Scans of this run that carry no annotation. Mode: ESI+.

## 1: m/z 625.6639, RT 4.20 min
624.0316 13
623.0328 77
622.0287 100
558.0145 6
541.0119 8
540.0058 16
477.9899 8
475.9908 5
455.9830 4
393.9708 5

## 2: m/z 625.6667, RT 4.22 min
624.0345 13
623.0314 65
622.0281 100
558.0149 5
541.0107 7
540.0050 15
477.9866 7
475.9938 6
455.9866 4
393.9715 5

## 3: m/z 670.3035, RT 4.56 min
624.0345 3
623.0314 18
622.0297 100
540.0046 4
513.2425 3
512.7463 4
468.2360 2
185.0923 4
159.0925 15
129.0964 3

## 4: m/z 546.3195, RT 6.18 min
406.3023 36
405.2993 100
350.2764 8
349.2722 19
332.2680 11
331.2606 27
303.2668 8
184.0697 9
179.1458 14
147.1194 7

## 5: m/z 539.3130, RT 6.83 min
502.3326 4
484.2488 13
483.2496 100
473.1978 5
337.2720 14
184.0731 92
146.9823 17
124.9993 6
104.1078 55
86.0978 7

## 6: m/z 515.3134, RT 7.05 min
478.3298 5
460.2555 17
459.2492 100
327.2905 11
313.2753 32
184.0732 41
146.9807 15
132.1005 4
104.1078 44
86.0964 9

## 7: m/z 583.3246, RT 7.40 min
558.0162 15
421.2722 7
342.3098 12
341.3029 42
317.0617 8
268.2729 5
267.2687 9
184.0738 36
155.0114 100
98.9857 15

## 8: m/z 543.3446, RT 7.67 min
543.3525 4
506.3591 6
488.2824 22
487.2792 100
341.3041 16
184.0724 11
146.9828 18
105.1114 4
104.1074 31
86.0979 3

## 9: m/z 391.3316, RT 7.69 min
391.3323 100
184.0746 16

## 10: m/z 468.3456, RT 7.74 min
466.3240 15
425.3036 18
327.3259 13
312.3237 25
295.3172 31
294.3141 100
184.0695 34
173.0217 13
155.0081 16
98.9850 23

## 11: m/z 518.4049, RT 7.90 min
518.4042 100
184.0737 26
132.1010 16
125.0009 3
105.1100 3
104.1069 43
86.0954 3

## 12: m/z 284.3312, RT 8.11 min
284.3311 100
201.0538 10
135.0428 3

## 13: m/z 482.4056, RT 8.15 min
341.1712 11
339.2843 11
308.3356 10
283.1739 51
239.1504 16
184.0739 69
178.1107 11
177.1125 34
133.0849 100
89.0605 57

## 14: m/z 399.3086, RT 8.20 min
399.3097 100
340.3578 6
231.0777 6
185.0747 4
184.0741 24
175.0144 16

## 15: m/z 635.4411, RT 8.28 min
567.2680 4
496.4359 8
475.3728 4
364.2606 7
272.1866 13
254.1761 5
185.0770 6
184.0736 100
152.1440 12
135.1172 5

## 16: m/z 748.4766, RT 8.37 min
746.4828 6
607.4553 6
590.4506 13
589.4475 23
351.2237 6
313.2737 5
278.1840 8
277.1797 22
249.1832 8
184.0737 100

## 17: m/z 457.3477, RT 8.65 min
457.3503 100
455.3114 6
184.0740 19
86.0977 5

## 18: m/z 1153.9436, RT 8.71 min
870.4346 56
869.9402 50
834.4228 44
778.3843 42
777.8801 55
712.8340 46
712.3333 52
490.1967 39
279.1705 100
86.0975 58

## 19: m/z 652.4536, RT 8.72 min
511.4326 8
510.4305 11
509.4201 18
378.2753 12
293.2815 8
276.1903 14
275.1843 60
185.1158 25
184.0744 100
129.0552 12

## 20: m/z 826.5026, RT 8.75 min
669.4785 3
668.4745 10
667.4715 20
664.5005 2
385.2747 5
199.1478 1
185.0748 5
184.0734 100
131.0857 2
105.0703 2

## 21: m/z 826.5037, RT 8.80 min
669.4844 5
668.4746 18
667.4720 36
385.2729 5
199.1490 4
186.0784 4
185.0771 10
184.0735 100
145.1014 3
131.0861 3

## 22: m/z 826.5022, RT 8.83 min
669.4769 5
668.4764 15
667.4722 31
385.2755 6
265.1942 3
199.1486 3
185.0773 8
184.0735 100
133.1008 3
131.0849 3

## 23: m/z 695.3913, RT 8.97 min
693.4767 6
492.4709 11
226.2175 7
208.2078 18
204.0833 11
186.0768 11
184.0725 100
168.0656 8
138.0530 15
126.0542 6

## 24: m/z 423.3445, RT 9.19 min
423.3451 100
185.1360 6
184.0740 43
151.1108 5
124.9972 6
91.0557 7

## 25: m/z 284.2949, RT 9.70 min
284.2935 100
201.0555 12
171.0482 4
135.0431 9
74.0603 5

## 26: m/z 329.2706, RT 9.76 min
284.2943 3
236.2375 3
209.2090 11
208.2059 74
185.0768 5
184.0729 100
124.9996 24
98.9848 3
86.0971 7
82.0675 4

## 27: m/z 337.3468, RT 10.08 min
337.3431 13
209.2090 11
208.2056 58
185.0798 5
184.0724 100
124.9991 16
95.0855 11
86.0972 10
85.1033 5
81.0711 6

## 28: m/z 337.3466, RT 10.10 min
337.3479 10
284.2990 5
209.2125 9
208.2068 81
184.0730 100
125.0009 24
109.1026 8
95.0857 10
86.0977 7
85.1030 6

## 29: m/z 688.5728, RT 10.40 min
547.4727 18
527.5244 14
526.5195 27
509.5118 43
508.5086 100
298.3128 11
246.2414 11
228.2327 22
210.2209 11
184.0730 73

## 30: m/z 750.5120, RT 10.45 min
734.5934 4
611.4955 3
610.4910 11
609.4885 27
386.2779 2
385.2739 2
359.2601 2
185.0765 4
184.0734 100
124.9996 2

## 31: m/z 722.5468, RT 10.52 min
722.5535 22
582.4943 39
581.4926 100
546.5255 8
359.2594 15
335.2542 12
277.2531 12
226.2161 8
208.2061 34
184.0746 46

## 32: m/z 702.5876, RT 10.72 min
699.5174 16
541.5381 13
540.5362 29
523.5293 37
522.5230 100
339.2885 9
312.3224 10
228.2328 27
210.2222 10
184.0736 56

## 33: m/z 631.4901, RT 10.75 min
631.4911 100
629.4757 5
375.2525 6
320.2270 2
319.2255 5
314.2778 1
313.2745 4
303.2333 1
301.2056 2
184.0756 3

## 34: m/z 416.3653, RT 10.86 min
416.3654 28
192.1101 3
191.1063 18
177.0911 5
164.0839 2
152.0802 15
151.0755 100
150.0677 20
123.0792 3
122.0729 3

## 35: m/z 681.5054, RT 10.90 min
681.5064 100
679.4911 5
343.2264 4
341.3058 2
340.2924 1
339.2916 2
335.2669 1
186.0762 1
185.0772 6
184.0731 35

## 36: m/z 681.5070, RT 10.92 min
681.5065 100
679.4855 3
529.3535 1
399.2490 1
343.2218 3
341.2127 1
339.2890 3
186.0774 1
185.0786 4
184.0737 26

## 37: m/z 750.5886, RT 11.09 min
750.5873 100
748.5704 15
736.5999 7
734.5927 8
612.5111 8
611.5047 32
607.5082 10
208.2058 24
185.0738 5
184.0732 99

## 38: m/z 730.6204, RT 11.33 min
569.5695 12
568.5662 43
551.5593 36
550.5557 100
532.5480 9
340.3580 13
246.2409 16
228.2311 22
210.2200 13
184.0733 31

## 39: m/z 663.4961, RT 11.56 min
663.4944 100
661.5355 7
661.4850 6
520.5109 5
236.2393 5
184.0734 36

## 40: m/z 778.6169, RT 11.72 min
778.6158 43
776.5142 4
717.4496 3
634.4868 1
593.4509 2
236.2380 2
185.0766 5
184.0737 100
146.9826 3
86.0984 2

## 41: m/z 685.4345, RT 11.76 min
685.4357 100
683.4377 1
683.4033 1
184.0735 5

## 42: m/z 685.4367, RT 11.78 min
685.4366 100
609.3986 1
553.3349 1
184.0739 1

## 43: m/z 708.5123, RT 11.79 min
664.4579 43
663.4541 98
609.3980 9
608.3957 42
607.3919 100
552.3310 30
551.3300 86
496.2710 19
495.2668 64
439.2044 9

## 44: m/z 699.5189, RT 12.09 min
699.5180 100
697.5349 3
444.2732 3
443.2763 10
419.2783 7
337.2684 4
184.0740 4
163.0368 3
141.0531 2

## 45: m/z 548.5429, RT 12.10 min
264.2708 21
254.2473 18
250.2547 12
237.2406 17
236.2383 100
226.2164 12
224.2384 10
209.2084 16
208.2067 81
196.2061 10

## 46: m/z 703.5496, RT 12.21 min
703.5472 100
701.5220 7
615.5019 6
587.4700 4
449.3245 4
447.3018 6
383.3134 6
321.2393 15
293.2093 6
184.0736 9

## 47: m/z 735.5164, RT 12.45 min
733.5860 10
732.5759 14
732.4876 4
669.5413 11
668.5331 48
667.5256 100
184.0733 77
90.9763 6

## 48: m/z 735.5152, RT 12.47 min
733.5775 16
733.5222 6
732.5815 21
669.5363 4
668.5304 30
667.5307 100
599.5114 5
184.0728 67

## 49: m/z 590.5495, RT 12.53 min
590.5480 100
587.5543 6
576.5738 9
250.2519 8
236.2397 13
228.2331 5
222.2228 8
210.2233 5

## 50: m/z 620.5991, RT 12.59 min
618.5123 27
617.5179 33
603.5894 50
602.5912 69
558.0137 30
541.0151 17
540.0064 100
477.9859 37
475.9951 20
256.2629 59

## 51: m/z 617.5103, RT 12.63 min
617.5118 100
558.0151 19
540.0061 29
477.9858 12
475.9948 9
455.9803 7
413.9839 7
351.9619 7

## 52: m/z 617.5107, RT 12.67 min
617.5084 100
558.0176 34
540.0038 81
477.9895 54

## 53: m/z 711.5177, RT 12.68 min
709.5783 9
708.5779 15
652.4625 3
645.5352 7
644.5298 40
643.5276 100
528.4677 5
184.0711 3
90.9777 4

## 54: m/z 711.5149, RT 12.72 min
709.5755 11
708.5778 16
653.4778 4
645.5345 11
644.5316 55
644.4644 4
643.5284 100
528.4775 4

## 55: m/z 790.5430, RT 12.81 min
787.5083 7
744.4523 7
651.5226 14
650.5206 48
649.5190 100
646.4889 12
645.4930 8
354.2788 9
265.2522 8
184.0728 43

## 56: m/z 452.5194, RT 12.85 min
452.5174 100
450.5071 3
228.2730 4
187.0370 11

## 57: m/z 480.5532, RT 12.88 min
480.5521 100
480.4584 5

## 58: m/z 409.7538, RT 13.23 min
367.1934 5
359.1911 16
342.1831 26
341.1792 100
331.2161 13
313.2045 4
184.0736 15
163.0158 16
125.0007 14
86.0976 8

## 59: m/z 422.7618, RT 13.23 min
362.2074 11
361.2047 53
344.2017 23
343.1948 100
338.2080 12
337.2034 58
184.0734 26
163.0160 35
125.0006 21
86.0963 17

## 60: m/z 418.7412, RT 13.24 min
367.1965 24
361.2043 18
357.1515 19
343.1958 35
337.2029 24
184.0732 100
181.0251 25
163.0164 60
125.0006 59
86.0974 52

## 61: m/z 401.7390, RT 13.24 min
368.1964 22
367.1967 100
341.1773 20
228.9761 13
184.0731 12
172.9521 11
154.9427 9
133.9732 21
116.9709 13
115.9630 23

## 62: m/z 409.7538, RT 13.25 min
359.1896 16
342.1828 23
341.1792 100
331.2152 8
216.9797 4
184.0730 10
181.0261 5
163.0156 15
124.9979 9
86.0972 10

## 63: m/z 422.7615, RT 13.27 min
361.2050 50
355.2174 17
344.1988 19
343.1950 100
337.2064 49
319.1925 15
216.9784 15
184.0724 18
163.0149 31
86.0985 13

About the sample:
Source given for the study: food metagenome
MS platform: maXis
Extract: ethanol-water
Material: food
Method: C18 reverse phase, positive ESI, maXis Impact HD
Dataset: GFOP - Food - Plate1-26;28
